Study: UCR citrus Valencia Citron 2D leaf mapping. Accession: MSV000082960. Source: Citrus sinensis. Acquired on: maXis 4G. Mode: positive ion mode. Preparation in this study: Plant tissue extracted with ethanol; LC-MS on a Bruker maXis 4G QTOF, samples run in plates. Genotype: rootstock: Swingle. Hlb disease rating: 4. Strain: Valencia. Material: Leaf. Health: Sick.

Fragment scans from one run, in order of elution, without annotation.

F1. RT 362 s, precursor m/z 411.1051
m/z 91.0415: 7 / m/z 119.0850: 14 / m/z 149.0568: 6 / m/z 242.9542: 10 / m/z 303.1349: 9 / m/z 336.9041: 10 / m/z 370.8763: 8 / m/z 397.0959: 14 / m/z 409.3595: 8 / m/z 411.1091: 100.

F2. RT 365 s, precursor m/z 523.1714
m/z 244.0558: 4 / m/z 265.0843: 100 / m/z 266.0862: 8 / m/z 272.0561: 3 / m/z 281.0785: 18 / m/z 282.0818: 3 / m/z 283.0949: 4 / m/z 299.0868: 10.

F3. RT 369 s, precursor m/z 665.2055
m/z 259.0972: 19 / m/z 287.0772: 46 / m/z 296.0808: 73 / m/z 333.0660: 19 / m/z 407.1158: 24 / m/z 416.1248: 86 / m/z 425.1267: 20 / m/z 536.1602: 100 / m/z 536.6631: 63 / m/z 537.1632: 30.

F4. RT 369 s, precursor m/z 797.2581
m/z 281.0792: 100 / m/z 282.0831: 15 / m/z 299.0893: 27 / m/z 539.1678: 35 / m/z 540.1710: 9.

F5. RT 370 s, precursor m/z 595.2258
m/z 185.0259: 6 / m/z 335.2513: 5 / m/z 337.0622: 4 / m/z 337.1057: 78 / m/z 337.1423: 100 / m/z 338.1093: 15 / m/z 338.1427: 18 / m/z 339.1525: 3.

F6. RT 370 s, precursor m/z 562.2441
m/z 81.0301: 7 / m/z 243.1739: 17 / m/z 259.0982: 100 / m/z 260.1049: 16 / m/z 281.0782: 19 / m/z 303.1560: 7 / m/z 303.1936: 49 / m/z 304.1578: 27 / m/z 304.1993: 10 / m/z 516.8636: 7.

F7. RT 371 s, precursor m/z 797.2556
m/z 271.0735: 8 / m/z 281.0786: 100 / m/z 282.0805: 16 / m/z 299.0877: 35 / m/z 326.1549: 10 / m/z 539.1582: 27 / m/z 540.1727: 14 / m/z 610.2026: 8 / m/z 625.6927: 8 / m/z 795.4323: 9.

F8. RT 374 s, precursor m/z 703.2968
m/z 497.1877: 11 / m/z 537.3079: 6 / m/z 657.2546: 10 / m/z 658.2633: 13 / m/z 659.2702: 7 / m/z 685.2823: 8 / m/z 699.3547: 27 / m/z 700.3597: 77 / m/z 701.3654: 20 / m/z 703.2982: 100.

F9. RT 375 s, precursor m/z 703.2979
m/z 497.1841: 11 / m/z 498.1864: 9 / m/z 657.2509: 13 / m/z 658.2634: 20 / m/z 659.2717: 9 / m/z 685.2937: 6 / m/z 699.3534: 23 / m/z 700.3602: 56 / m/z 701.3690: 12 / m/z 703.3001: 100.

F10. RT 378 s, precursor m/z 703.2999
m/z 497.1840: 9 / m/z 498.1801: 8 / m/z 516.1782: 9 / m/z 557.1964: 12 / m/z 558.2004: 8 / m/z 657.2546: 18 / m/z 658.2729: 17 / m/z 685.2955: 10 / m/z 700.3610: 17 / m/z 703.2967: 100.

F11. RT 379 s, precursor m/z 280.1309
m/z 168.9194: 70 / m/z 195.1080: 82 / m/z 196.1161: 58 / m/z 201.9250: 55 / m/z 211.0331: 67 / m/z 278.0595: 100.

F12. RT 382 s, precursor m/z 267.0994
m/z 99.1178: 8 / m/z 109.0986: 9 / m/z 178.9491: 7 / m/z 197.0256: 7 / m/z 198.9754: 7 / m/z 223.8764: 8 / m/z 226.2549: 7 / m/z 239.0422: 9 / m/z 249.2188: 7 / m/z 267.1023: 100.

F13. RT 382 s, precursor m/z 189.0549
m/z 83.0477: 9 / m/z 93.9418: 11 / m/z 107.0762: 12 / m/z 131.0500: 28 / m/z 132.0553: 8 / m/z 159.0443: 20 / m/z 167.9015: 15 / m/z 174.0857: 13 / m/z 189.0518: 100.

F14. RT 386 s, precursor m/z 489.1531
m/z 175.0359: 6 / m/z 187.0380: 10 / m/z 191.0359: 10 / m/z 203.0720: 34 / m/z 204.0672: 6 / m/z 244.0563: 5 / m/z 245.0810: 100 / m/z 246.0800: 13 / m/z 247.0744: 5 / m/z 489.1498: 10.

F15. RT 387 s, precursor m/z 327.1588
m/z 159.9022: 11 / m/z 197.1016: 10 / m/z 237.0802: 10 / m/z 239.0692: 24 / m/z 253.1206: 10 / m/z 259.1049: 16 / m/z 271.0906: 22 / m/z 285.1205: 24 / m/z 307.1733: 13 / m/z 327.1545: 100.

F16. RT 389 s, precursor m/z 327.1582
m/z 95.0471: 12 / m/z 151.1139: 13 / m/z 175.0321: 13 / m/z 211.0754: 18 / m/z 239.0703: 39 / m/z 243.0631: 12 / m/z 271.0874: 33 / m/z 285.1132: 35 / m/z 297.1194: 32 / m/z 327.1572: 100.

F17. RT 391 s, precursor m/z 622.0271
m/z 109.0344: 7 / m/z 332.8627: 9 / m/z 352.0005: 8 / m/z 360.0868: 8 / m/z 362.2391: 8 / m/z 393.9702: 10 / m/z 456.0129: 8 / m/z 499.0609: 8 / m/z 540.0005: 13 / m/z 622.0298: 100.

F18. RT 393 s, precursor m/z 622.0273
m/z 129.0562: 11 / m/z 180.9713: 9 / m/z 271.9251: 8 / m/z 283.0195: 10 / m/z 301.1129: 9 / m/z 337.2810: 11 / m/z 353.2683: 8 / m/z 375.2529: 9 / m/z 477.9802: 8 / m/z 622.0291: 100.

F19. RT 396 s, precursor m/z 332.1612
m/z 148.8167: 9 / m/z 149.0593: 89 / m/z 229.0824: 8 / m/z 246.0815: 11 / m/z 249.0699: 8 / m/z 259.1661: 12 / m/z 269.0763: 8 / m/z 309.0760: 9 / m/z 329.1047: 9 / m/z 332.1603: 100.

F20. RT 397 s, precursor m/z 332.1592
m/z 149.0611: 100 / m/z 150.0629: 17 / m/z 175.0422: 9 / m/z 229.0802: 13 / m/z 247.0878: 8 / m/z 259.0852: 9 / m/z 307.1063: 7 / m/z 308.9007: 10 / m/z 323.1136: 8 / m/z 332.1624: 46.

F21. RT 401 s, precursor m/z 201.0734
m/z 136.1214: 18 / m/z 146.9638: 24 / m/z 148.0578: 17 / m/z 168.0502: 16 / m/z 169.0520: 18 / m/z 178.0591: 100 / m/z 187.0595: 35 / m/z 189.0447: 17 / m/z 193.0814: 17 / m/z 201.0735: 51.

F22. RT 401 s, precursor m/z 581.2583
m/z 170.0894: 2 / m/z 267.0978: 2 / m/z 337.1050: 20 / m/z 338.1088: 5 / m/z 355.1398: 5 / m/z 395.1652: 6 / m/z 396.1595: 2 / m/z 435.2043: 2 / m/z 561.2778: 2 / m/z 581.2573: 100.

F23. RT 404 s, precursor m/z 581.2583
m/z 324.1658: 7 / m/z 337.1049: 10 / m/z 338.1126: 7 / m/z 355.1341: 12 / m/z 390.1796: 9 / m/z 554.4327: 8 / m/z 578.3289: 7 / m/z 579.0618: 7 / m/z 579.2507: 25 / m/z 581.2596: 100.

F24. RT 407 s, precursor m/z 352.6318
m/z 277.0053: 10 / m/z 308.1037: 16 / m/z 332.1133: 23 / m/z 334.1294: 11 / m/z 339.1098: 16 / m/z 340.1133: 14 / m/z 341.1253: 100 / m/z 342.1271: 10 / m/z 343.1147: 11 / m/z 350.1262: 45.

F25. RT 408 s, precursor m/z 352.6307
m/z 193.0509: 17 / m/z 285.0580: 19 / m/z 299.3715: 16 / m/z 308.1058: 17 / m/z 309.0634: 17 / m/z 324.0891: 22 / m/z 331.2900: 17 / m/z 332.1127: 20 / m/z 341.1217: 100 / m/z 350.1265: 37.

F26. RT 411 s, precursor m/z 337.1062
m/z 202.8962: 3 / m/z 204.0960: 3 / m/z 261.2170: 3 / m/z 314.0201: 3 / m/z 317.1111: 3 / m/z 323.9636: 3 / m/z 327.9582: 4 / m/z 335.0857: 4 / m/z 335.1285: 35 / m/z 337.1037: 100.

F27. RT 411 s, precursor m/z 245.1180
m/z 131.0487: 27 / m/z 133.0649: 12 / m/z 167.0813: 11 / m/z 177.0588: 13 / m/z 181.0841: 13 / m/z 189.0338: 10 / m/z 189.0567: 35 / m/z 190.0460: 10 / m/z 202.0569: 11 / m/z 245.1204: 100.

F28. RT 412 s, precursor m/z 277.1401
m/z 79.0545: 20 / m/z 112.9909: 7 / m/z 131.0022: 27 / m/z 156.0371: 32 / m/z 158.9988: 9 / m/z 159.0480: 8 / m/z 167.0235: 20 / m/z 177.0081: 9 / m/z 227.0957: 14 / m/z 277.1371: 100.

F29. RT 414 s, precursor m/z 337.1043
m/z 109.1082: 11 / m/z 144.0546: 6 / m/z 210.0360: 7 / m/z 219.1187: 7 / m/z 236.8768: 7 / m/z 237.1373: 6 / m/z 292.8746: 7 / m/z 313.2441: 10 / m/z 335.2845: 8 / m/z 337.1064: 100.

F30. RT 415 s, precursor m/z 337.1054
m/z 80.9500: 7 / m/z 83.0847: 7 / m/z 171.1222: 11 / m/z 207.1186: 7 / m/z 230.0525: 7 / m/z 252.8760: 6 / m/z 272.8739: 7 / m/z 282.0840: 8 / m/z 314.6800: 9 / m/z 337.1045: 100.

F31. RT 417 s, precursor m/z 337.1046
m/z 155.0903: 7 / m/z 165.1223: 4 / m/z 181.8839: 6 / m/z 214.0395: 4 / m/z 307.9055: 4 / m/z 308.8912: 4 / m/z 329.0572: 4 / m/z 335.1294: 9 / m/z 335.1726: 6 / m/z 337.1082: 100.

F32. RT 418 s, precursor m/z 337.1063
m/z 119.0873: 3 / m/z 137.0590: 5 / m/z 152.0721: 3 / m/z 224.8542: 5 / m/z 230.1024: 4 / m/z 247.0055: 4 / m/z 295.1384: 5 / m/z 320.1753: 4 / m/z 335.1282: 11 / m/z 337.1047: 100.

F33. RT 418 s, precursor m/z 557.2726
m/z 105.0713: 14 / m/z 161.0603: 14 / m/z 194.1064: 17 / m/z 204.1083: 13 / m/z 335.1725: 17 / m/z 361.1397: 13 / m/z 395.1904: 14 / m/z 401.1515: 13 / m/z 411.2480: 16 / m/z 557.2762: 100.

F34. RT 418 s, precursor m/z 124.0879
m/z 84.9612: 19 / m/z 117.9600: 11 / m/z 124.0891: 100.

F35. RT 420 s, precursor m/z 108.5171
m/z 87.0021: 60 / m/z 90.9448: 15 / m/z 96.0101: 100 / m/z 105.9146: 11 / m/z 106.0371: 29.

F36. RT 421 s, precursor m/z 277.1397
m/z 80.9507: 14 / m/z 117.0199: 20 / m/z 147.0343: 15 / m/z 156.0364: 32 / m/z 187.1500: 17 / m/z 203.0264: 18 / m/z 207.0214: 20 / m/z 268.1372: 26 / m/z 274.0922: 20 / m/z 277.1407: 100.

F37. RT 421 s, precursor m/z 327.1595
m/z 166.0773: 11 / m/z 239.0674: 35 / m/z 271.1013: 23 / m/z 272.0964: 11 / m/z 277.2237: 11 / m/z 285.1103: 26 / m/z 286.1125: 13 / m/z 296.0884: 21 / m/z 325.1231: 23 / m/z 327.1618: 100.

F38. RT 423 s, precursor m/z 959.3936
m/z 335.0825: 4 / m/z 335.1259: 100 / m/z 336.1287: 17 / m/z 353.1360: 30 / m/z 354.1446: 7 / m/z 376.1512: 3 / m/z 647.2625: 38 / m/z 648.2592: 15 / m/z 649.2691: 4.

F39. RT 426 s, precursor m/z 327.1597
m/z 183.0785: 25 / m/z 225.0873: 15 / m/z 239.0692: 16 / m/z 239.0883: 13 / m/z 241.0495: 24 / m/z 253.0846: 10 / m/z 271.1012: 13 / m/z 285.1086: 14 / m/z 297.1098: 33 / m/z 327.1563: 100.

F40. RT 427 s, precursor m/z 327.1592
m/z 231.0408: 13 / m/z 239.0717: 21 / m/z 255.0606: 15 / m/z 271.1036: 19 / m/z 272.1052: 28 / m/z 285.1089: 37 / m/z 297.1065: 20 / m/z 306.1133: 15 / m/z 313.1660: 19 / m/z 327.1573: 100.

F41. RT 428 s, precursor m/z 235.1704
m/z 153.9817: 4 / m/z 163.0753: 10 / m/z 174.9997: 6 / m/z 179.1053: 8 / m/z 181.1136: 6 / m/z 187.0335: 5 / m/z 198.9900: 5 / m/z 200.1112: 5 / m/z 209.9294: 3 / m/z 235.1681: 100.

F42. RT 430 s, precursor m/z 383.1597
m/z 121.0678: 20 / m/z 131.0475: 49 / m/z 134.0609: 100 / m/z 152.0702: 39 / m/z 169.0629: 28 / m/z 218.1172: 50 / m/z 219.1235: 21 / m/z 264.1339: 39 / m/z 313.6748: 17 / m/z 371.0934: 17.

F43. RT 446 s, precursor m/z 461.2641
m/z 125.1219: 6 / m/z 127.0165: 5 / m/z 183.0371: 5 / m/z 227.0944: 6 / m/z 261.2303: 5 / m/z 335.1827: 10 / m/z 335.2583: 100 / m/z 336.2662: 15 / m/z 389.1839: 5 / m/z 399.1635: 6.

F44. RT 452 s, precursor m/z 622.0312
m/z 222.1728: 7 / m/z 318.8590: 7 / m/z 365.9509: 7 / m/z 366.1236: 6 / m/z 415.9677: 9 / m/z 451.1806: 9 / m/z 540.0019: 15 / m/z 583.0304: 7 / m/z 620.4299: 15 / m/z 622.0261: 100.

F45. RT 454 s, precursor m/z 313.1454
m/z 85.0670: 6 / m/z 149.0602: 38 / m/z 150.0637: 9 / m/z 214.8806: 7 / m/z 220.9112: 6 / m/z 243.0545: 6 / m/z 257.0837: 8 / m/z 259.0876: 8 / m/z 271.1016: 12 / m/z 313.1444: 100.

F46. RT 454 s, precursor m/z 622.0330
m/z 247.9360: 7 / m/z 267.0308: 6 / m/z 287.9480: 11 / m/z 329.7517: 6 / m/z 355.0830: 6 / m/z 413.9178: 6 / m/z 467.8410: 7 / m/z 493.1716: 6 / m/z 540.0013: 7 / m/z 622.0359: 100.

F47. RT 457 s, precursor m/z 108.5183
m/z 86.0062: 100 / m/z 95.0106: 94 / m/z 96.0080: 81 / m/z 105.0152: 48.

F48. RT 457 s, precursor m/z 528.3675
m/z 200.0698: 14 / m/z 227.1022: 12 / m/z 242.1153: 59 / m/z 308.0926: 10 / m/z 354.8734: 11 / m/z 372.3308: 10 / m/z 413.2943: 10 / m/z 462.1234: 11 / m/z 507.5075: 14 / m/z 528.3726: 100.

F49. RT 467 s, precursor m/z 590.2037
m/z 268.0590: 10 / m/z 308.0905: 7 / m/z 322.1024: 4 / m/z 324.1228: 6 / m/z 338.1058: 4 / m/z 502.1525: 4 / m/z 514.1141: 3 / m/z 544.1627: 5 / m/z 560.1594: 5 / m/z 590.2043: 100.

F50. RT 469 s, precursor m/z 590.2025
m/z 99.0584: 10 / m/z 235.7622: 8 / m/z 310.1074: 10 / m/z 324.1204: 15 / m/z 339.1101: 9 / m/z 544.1579: 28 / m/z 560.1659: 12 / m/z 563.1704: 9 / m/z 565.2960: 9 / m/z 590.2022: 100.

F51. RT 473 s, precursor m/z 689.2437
m/z 367.1951: 16 / m/z 415.1670: 14 / m/z 429.1963: 18 / m/z 558.2438: 21 / m/z 585.2350: 17 / m/z 602.2362: 37 / m/z 603.2371: 20 / m/z 604.2495: 15 / m/z 643.2431: 19 / m/z 689.2475: 100.

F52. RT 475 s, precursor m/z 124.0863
m/z 99.9442: 9 / m/z 113.9640: 8 / m/z 124.0863: 100.

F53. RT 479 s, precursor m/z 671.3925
m/z 327.1591: 17 / m/z 345.2406: 7 / m/z 349.1415: 100 / m/z 350.1451: 11 / m/z 509.2084: 3.

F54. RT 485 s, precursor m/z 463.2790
m/z 83.0874: 5 / m/z 109.1005: 6 / m/z 123.0799: 5 / m/z 123.1164: 6 / m/z 140.0670: 5 / m/z 183.0358: 12 / m/z 201.0534: 8 / m/z 221.0045: 4 / m/z 337.2744: 100 / m/z 338.2780: 17.

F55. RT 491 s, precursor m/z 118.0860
m/z 106.5200: 13 / m/z 118.0868: 100.

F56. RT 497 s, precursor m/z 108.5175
m/z 78.0007: 48 / m/z 87.0043: 100 / m/z 88.0046: 43 / m/z 95.0110: 35 / m/z 98.0124: 32 / m/z 106.0161: 40.

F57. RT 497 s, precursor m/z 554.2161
m/z 183.0810: 5 / m/z 268.0966: 3 / m/z 280.0623: 6 / m/z 310.1061: 15 / m/z 311.1149: 5 / m/z 324.0874: 3 / m/z 338.1033: 24 / m/z 506.1704: 3 / m/z 527.9969: 4 / m/z 554.2199: 100.

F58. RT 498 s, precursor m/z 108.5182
m/z 85.0084: 34 / m/z 87.0019: 85 / m/z 90.9484: 36 / m/z 95.0122: 100 / m/z 99.0151: 43 / m/z 106.0142: 39.

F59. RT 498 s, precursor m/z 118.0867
m/z 102.0121: 5 / m/z 118.0857: 100.

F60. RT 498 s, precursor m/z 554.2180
m/z 271.0984: 6 / m/z 280.0527: 4 / m/z 284.0545: 5 / m/z 308.0893: 4 / m/z 310.1056: 14 / m/z 311.1086: 7 / m/z 338.1008: 14 / m/z 527.9872: 4 / m/z 536.2043: 4 / m/z 554.2155: 100.

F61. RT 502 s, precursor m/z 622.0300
m/z 301.1579: 11 / m/z 400.8719: 10 / m/z 492.3539: 10 / m/z 503.2043: 11 / m/z 540.0027: 17 / m/z 545.1266: 12 / m/z 558.0142: 12 / m/z 605.2302: 15 / m/z 619.4403: 22 / m/z 622.0251: 100.

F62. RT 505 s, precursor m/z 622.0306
m/z 157.0916: 7 / m/z 243.9306: 7 / m/z 245.9359: 7 / m/z 415.9700: 7 / m/z 458.3017: 9 / m/z 540.0068: 7 / m/z 619.4080: 13 / m/z 619.4463: 10 / m/z 620.4340: 13 / m/z 622.0275: 100.

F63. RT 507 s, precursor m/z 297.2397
m/z 80.9461: 15 / m/z 111.0853: 14 / m/z 167.1076: 12 / m/z 214.0550: 12 / m/z 229.1347: 11 / m/z 231.0970: 17 / m/z 250.9390: 24 / m/z 257.2600: 13 / m/z 281.9393: 16 / m/z 297.2385: 100.

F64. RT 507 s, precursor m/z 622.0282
m/z 245.9514: 7 / m/z 297.2379: 8 / m/z 311.1194: 7 / m/z 317.0047: 7 / m/z 367.3807: 6 / m/z 501.0012: 9 / m/z 541.0053: 7 / m/z 610.7471: 7 / m/z 619.4369: 12 / m/z 622.0315: 100.

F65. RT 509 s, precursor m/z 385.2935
m/z 99.0809: 9 / m/z 128.0308: 8 / m/z 128.0599: 9 / m/z 262.1542: 10 / m/z 333.9371: 10 / m/z 336.0430: 13 / m/z 345.2127: 8 / m/z 365.7741: 9 / m/z 374.0646: 11 / m/z 385.2922: 100.

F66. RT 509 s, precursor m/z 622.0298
m/z 192.9508: 8 / m/z 218.1334: 7 / m/z 261.9659: 6 / m/z 268.9207: 7 / m/z 310.1088: 11 / m/z 407.0600: 7 / m/z 480.8718: 8 / m/z 541.8856: 7 / m/z 607.4201: 6 / m/z 622.0253: 100.

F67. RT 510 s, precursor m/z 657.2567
m/z 441.1897: 13 / m/z 467.1750: 22 / m/z 496.1726: 18 / m/z 569.2334: 32 / m/z 571.2438: 17 / m/z 597.2354: 62 / m/z 598.2396: 44 / m/z 599.2364: 25 / m/z 629.2592: 20 / m/z 657.2583: 100.

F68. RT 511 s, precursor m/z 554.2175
m/z 268.0661: 4 / m/z 270.0449: 3 / m/z 280.0597: 3 / m/z 295.0817: 4 / m/z 310.1082: 35 / m/z 311.1104: 9 / m/z 324.0811: 3 / m/z 338.1028: 47 / m/z 339.1027: 7 / m/z 554.2180: 100.

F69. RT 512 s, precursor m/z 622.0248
m/z 126.1204: 12 / m/z 245.9374: 12 / m/z 294.1910: 12 / m/z 308.0960: 10 / m/z 379.1253: 10 / m/z 386.9326: 12 / m/z 403.1450: 16 / m/z 558.0103: 17 / m/z 578.1947: 11 / m/z 622.0289: 100.

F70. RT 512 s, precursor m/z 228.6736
m/z 142.8792: 36 / m/z 159.0466: 58 / m/z 171.0943: 36 / m/z 175.0378: 98 / m/z 187.0413: 48 / m/z 193.1286: 51 / m/z 207.1441: 100 / m/z 213.0559: 79 / m/z 214.0605: 62 / m/z 214.1524: 36.

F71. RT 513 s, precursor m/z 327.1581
m/z 183.0752: 15 / m/z 186.2194: 22 / m/z 239.0726: 25 / m/z 241.0469: 28 / m/z 243.0690: 14 / m/z 255.0652: 26 / m/z 271.0975: 60 / m/z 285.1035: 15 / m/z 320.8831: 12 / m/z 327.1561: 100.

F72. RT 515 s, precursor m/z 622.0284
m/z 225.0945: 8 / m/z 269.9348: 18 / m/z 271.0122: 11 / m/z 393.9675: 9 / m/z 495.2451: 9 / m/z 539.9995: 16 / m/z 573.1918: 13 / m/z 619.4301: 18 / m/z 620.2448: 11 / m/z 622.0264: 100.

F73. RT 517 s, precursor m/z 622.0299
m/z 393.9713: 24 / m/z 415.9760: 16 / m/z 499.2155: 27 / m/z 503.2086: 18 / m/z 545.2094: 26 / m/z 573.2197: 23 / m/z 574.2168: 35 / m/z 605.2540: 49 / m/z 619.4358: 18 / m/z 622.0298: 100.

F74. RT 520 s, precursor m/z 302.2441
m/z 113.0610: 7 / m/z 162.0586: 8 / m/z 163.1117: 7 / m/z 175.0377: 7 / m/z 175.1461: 7 / m/z 196.9009: 8 / m/z 231.1011: 8 / m/z 241.1203: 8 / m/z 257.8444: 9 / m/z 302.2430: 100.

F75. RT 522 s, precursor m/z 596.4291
m/z 83.0497: 9 / m/z 199.1486: 10 / m/z 203.1319: 9 / m/z 321.2142: 9 / m/z 337.2605: 9 / m/z 435.3300: 12 / m/z 493.3346: 12 / m/z 537.3950: 46 / m/z 538.4002: 26 / m/z 596.4288: 100.

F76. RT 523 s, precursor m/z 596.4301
m/z 187.1447: 8 / m/z 196.1085: 9 / m/z 211.1457: 9 / m/z 263.1858: 8 / m/z 337.1071: 12 / m/z 484.3412: 8 / m/z 493.3322: 7 / m/z 537.3889: 13 / m/z 546.3176: 7 / m/z 596.4243: 100.

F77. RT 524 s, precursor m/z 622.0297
m/z 265.1982: 10 / m/z 338.0964: 6 / m/z 339.1078: 8 / m/z 350.0868: 6 / m/z 393.9707: 13 / m/z 453.3435: 8 / m/z 576.2143: 7 / m/z 603.2560: 7 / m/z 619.4441: 19 / m/z 622.0343: 100.

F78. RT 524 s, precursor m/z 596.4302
m/z 169.1077: 9 / m/z 196.1109: 25 / m/z 266.1571: 21 / m/z 313.1411: 12 / m/z 337.1078: 18 / m/z 493.3282: 11 / m/z 537.3851: 24 / m/z 538.3621: 11 / m/z 538.3931: 12 / m/z 596.4283: 100.

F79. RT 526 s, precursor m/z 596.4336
m/z 181.0912: 8 / m/z 196.1153: 23 / m/z 229.0955: 11 / m/z 266.1581: 9 / m/z 313.1435: 15 / m/z 337.1053: 13 / m/z 494.3251: 10 / m/z 537.3586: 9 / m/z 537.3938: 11 / m/z 596.4278: 100.

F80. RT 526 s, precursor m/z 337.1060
m/z 90.9765: 7 / m/z 151.1075: 6 / m/z 151.9827: 6 / m/z 173.1320: 7 / m/z 205.0913: 6 / m/z 254.1335: 7 / m/z 271.9187: 6 / m/z 315.1923: 7 / m/z 316.8885: 7 / m/z 337.1056: 100.

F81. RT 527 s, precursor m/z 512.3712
m/z 162.1033: 7 / m/z 191.1326: 8 / m/z 213.1550: 8 / m/z 223.1495: 8 / m/z 282.2923: 7 / m/z 311.0943: 8 / m/z 435.3200: 10 / m/z 453.3395: 10 / m/z 497.7755: 7 / m/z 512.3784: 100.

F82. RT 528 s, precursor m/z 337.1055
m/z 101.0587: 7 / m/z 133.1021: 7 / m/z 148.9942: 9 / m/z 196.0026: 7 / m/z 199.0821: 7 / m/z 202.1732: 9 / m/z 252.9405: 8 / m/z 283.0113: 7 / m/z 323.6718: 9 / m/z 337.1063: 100.

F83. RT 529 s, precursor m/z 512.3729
m/z 149.0952: 10 / m/z 173.1315: 8 / m/z 295.2437: 8 / m/z 327.2063: 14 / m/z 333.1840: 8 / m/z 377.7571: 8 / m/z 435.3255: 13 / m/z 453.3392: 16 / m/z 509.3044: 9 / m/z 512.3704: 100.

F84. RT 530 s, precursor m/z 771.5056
m/z 214.9221: 14 / m/z 394.1770: 18 / m/z 505.1061: 15 / m/z 517.4079: 16 / m/z 527.3666: 15 / m/z 539.3571: 15 / m/z 609.4464: 97 / m/z 610.4534: 55 / m/z 611.4596: 14 / m/z 771.4973: 100.

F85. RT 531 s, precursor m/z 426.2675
m/z 241.0867: 4 / m/z 269.0841: 3 / m/z 283.1048: 3 / m/z 283.1329: 4 / m/z 313.1424: 3 / m/z 325.1415: 16 / m/z 381.1498: 4 / m/z 381.2076: 100 / m/z 382.2070: 28 / m/z 394.2695: 4.

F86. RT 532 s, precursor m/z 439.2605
m/z 107.0782: 22 / m/z 133.0877: 22 / m/z 183.0422: 37 / m/z 239.1479: 100 / m/z 313.2680: 47 / m/z 314.2773: 20 / m/z 315.2920: 22 / m/z 337.2045: 22 / m/z 393.2288: 23 / m/z 409.1774: 25.

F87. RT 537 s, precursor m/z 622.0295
m/z 133.1038: 13 / m/z 313.1939: 9 / m/z 340.1230: 18 / m/z 344.0862: 11 / m/z 432.2430: 10 / m/z 455.9893: 10 / m/z 497.8499: 10 / m/z 543.0900: 9 / m/z 619.4298: 12 / m/z 622.0239: 100.

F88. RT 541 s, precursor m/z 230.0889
m/z 129.0682: 16 / m/z 131.0488: 17 / m/z 155.0835: 13 / m/z 159.0433: 28 / m/z 175.0393: 100 / m/z 187.0406: 63 / m/z 199.0404: 16 / m/z 213.0591: 18 / m/z 214.0617: 38 / m/z 230.0909: 80.

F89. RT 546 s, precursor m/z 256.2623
m/z 85.1023: 6 / m/z 88.0794: 6 / m/z 96.0826: 6 / m/z 102.0909: 10 / m/z 116.1103: 6 / m/z 213.9288: 7 / m/z 229.0528: 17 / m/z 238.8799: 8 / m/z 253.1344: 7 / m/z 256.2643: 100.

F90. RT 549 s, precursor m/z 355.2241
m/z 95.0162: 7 / m/z 163.1149: 8 / m/z 296.2734: 6 / m/z 296.9950: 7 / m/z 316.2373: 5 / m/z 319.1909: 6 / m/z 331.2038: 6 / m/z 331.3085: 12 / m/z 353.0815: 5 / m/z 355.2219: 100.

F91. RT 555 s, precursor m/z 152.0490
m/z 99.0738: 13 / m/z 110.0692: 10 / m/z 125.9631: 8 / m/z 128.0206: 11 / m/z 152.0466: 100.

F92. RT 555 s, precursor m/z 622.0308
m/z 172.0800: 7 / m/z 174.0332: 7 / m/z 243.0378: 7 / m/z 364.9607: 7 / m/z 393.9763: 12 / m/z 433.1988: 10 / m/z 475.2300: 8 / m/z 503.2425: 7 / m/z 519.2366: 8 / m/z 622.0292: 100.

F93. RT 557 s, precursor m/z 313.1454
m/z 149.0602: 18 / m/z 161.0950: 6 / m/z 175.0437: 6 / m/z 203.0361: 8 / m/z 245.0830: 5 / m/z 257.0810: 35 / m/z 271.1004: 18 / m/z 297.1126: 9 / m/z 311.1621: 11 / m/z 313.1429: 100.

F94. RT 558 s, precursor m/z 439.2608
m/z 231.0806: 17 / m/z 257.0804: 15 / m/z 297.1023: 16 / m/z 313.1447: 41 / m/z 326.0936: 17 / m/z 332.1198: 15 / m/z 341.1242: 100 / m/z 342.1339: 16 / m/z 350.1317: 40 / m/z 409.1809: 16.

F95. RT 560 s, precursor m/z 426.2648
m/z 203.0344: 6 / m/z 215.0354: 9 / m/z 215.0729: 5 / m/z 257.0836: 14 / m/z 271.1010: 16 / m/z 313.1445: 100 / m/z 314.1487: 17 / m/z 340.1084: 8 / m/z 381.2047: 42 / m/z 382.2162: 10.

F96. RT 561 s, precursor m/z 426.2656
m/z 215.0323: 4 / m/z 215.0647: 5 / m/z 229.0498: 5 / m/z 229.0928: 4 / m/z 257.0824: 16 / m/z 271.0970: 13 / m/z 313.1444: 100 / m/z 314.1468: 14 / m/z 381.2064: 37 / m/z 382.2133: 7.

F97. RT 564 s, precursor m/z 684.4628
m/z 237.1670: 4 / m/z 259.1702: 4 / m/z 281.1153: 4 / m/z 304.2616: 11 / m/z 334.1192: 19 / m/z 335.1266: 29 / m/z 336.1339: 13 / m/z 403.1884: 100 / m/z 404.1881: 15 / m/z 684.4639: 4.

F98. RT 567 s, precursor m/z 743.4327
m/z 161.1277: 2 / m/z 207.1425: 3 / m/z 243.0804: 2 / m/z 247.1271: 2 / m/z 282.1814: 2 / m/z 519.2960: 5 / m/z 520.3025: 2 / m/z 542.4024: 3 / m/z 543.3998: 3 / m/z 743.4351: 100.

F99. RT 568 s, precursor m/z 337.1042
m/z 83.0883: 9 / m/z 165.1627: 9 / m/z 229.1551: 6 / m/z 245.0164: 6 / m/z 280.1363: 8 / m/z 318.0879: 6 / m/z 335.1995: 5 / m/z 335.2531: 5 / m/z 335.3088: 5 / m/z 337.1056: 100.

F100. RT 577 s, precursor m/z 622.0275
m/z 165.1018: 11 / m/z 194.0983: 8 / m/z 243.0994: 10 / m/z 268.2266: 8 / m/z 270.9211: 8 / m/z 311.9507: 8 / m/z 400.9868: 8 / m/z 558.0148: 10 / m/z 581.9168: 8 / m/z 622.0285: 100.
